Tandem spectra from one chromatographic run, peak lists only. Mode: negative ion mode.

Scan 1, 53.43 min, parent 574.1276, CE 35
174.853 3
455.386 2
488.350 4
513.498 2
529.350 24
530.318 100
555.307 10
556.380 3

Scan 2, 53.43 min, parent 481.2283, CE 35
154.913 11
157.070 29
161.135 22
174.922 44
229.203 24
230.224 12
231.079 17
305.242 87
312.204 11
363.224 25
400.786 9
419.384 10
421.309 83
426.258 18
435.343 53
445.430 13
462.509 45
463.238 100

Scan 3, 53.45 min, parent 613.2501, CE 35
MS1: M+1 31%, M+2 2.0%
193.049 79
205.226 6
235.124 26
260.217 6
275.190 100
306.115 8
337.172 80
355.190 32
357.181 6
369.047 6
507.296 35
551.455 9
557.361 60
565.365 20
569.284 32
577.468 6
594.430 7
595.305 19

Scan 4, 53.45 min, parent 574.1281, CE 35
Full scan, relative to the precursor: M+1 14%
397.268 2
488.255 3
513.317 3
529.360 25
530.223 100
555.338 4
556.405 3

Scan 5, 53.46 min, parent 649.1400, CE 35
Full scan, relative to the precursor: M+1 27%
312.994 6
398.992 13
473.552 23
474.409 17
475.451 100
486.051 12
489.347 11
506.469 7
519.453 7
565.150 8
570.986 6
589.561 14
590.557 9
605.406 19
606.643 18
615.379 20
632.472 45
633.334 19

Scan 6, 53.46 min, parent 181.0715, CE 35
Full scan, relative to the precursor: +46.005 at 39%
58.961 5
70.954 5
72.909 2
84.922 4
86.974 2
88.918 33
100.975 47
113.003 15
115.011 4
118.846 39
130.970 17
143.021 12
148.969 14
160.956 8
163.010 100

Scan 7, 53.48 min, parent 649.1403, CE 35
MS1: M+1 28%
316.187 5
329.373 5
442.686 5
455.220 7
473.300 100
505.218 7
526.246 6
541.220 4
568.560 4
576.561 8
586.309 9
587.391 9
603.081 11
605.302 76
607.256 7
613.232 8
630.377 10
631.387 38

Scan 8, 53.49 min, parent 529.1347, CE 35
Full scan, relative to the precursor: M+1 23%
163.071 4
365.171 100
367.236 3
397.325 7
485.226 29
511.343 2

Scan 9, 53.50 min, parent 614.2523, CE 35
193.016 57
235.136 23
275.126 100
276.224 22
306.062 16
337.219 85
338.150 9
355.072 23
369.320 9
507.236 26
508.218 7
557.321 48
558.298 15
565.293 19
566.216 8
569.394 23
570.463 11
595.273 17

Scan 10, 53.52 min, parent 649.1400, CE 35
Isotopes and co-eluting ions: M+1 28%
313.207 6
382.890 5
473.487 19
517.403 2
555.395 2
571.705 2
572.316 3
586.446 3
588.299 3
589.445 6
602.760 2
604.756 20
605.399 100
613.296 3
616.688 4
630.446 13
631.386 16

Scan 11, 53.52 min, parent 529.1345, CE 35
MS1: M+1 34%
161.034 2
163.117 4
365.146 100
367.275 2
397.408 8
485.328 30

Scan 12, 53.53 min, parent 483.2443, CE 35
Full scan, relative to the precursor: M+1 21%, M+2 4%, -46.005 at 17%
437.299 100
438.277 55

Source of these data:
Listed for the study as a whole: Petroselinum crispum, blank sample
MS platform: LTQ-FT (Thermo Fisher Scientific)
Run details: cultivar: Paramount; organism: Petroselinum crispum; treatment: cultivation shelf grown; tissue: shoot
Dataset: LC-MS analysis of parsley
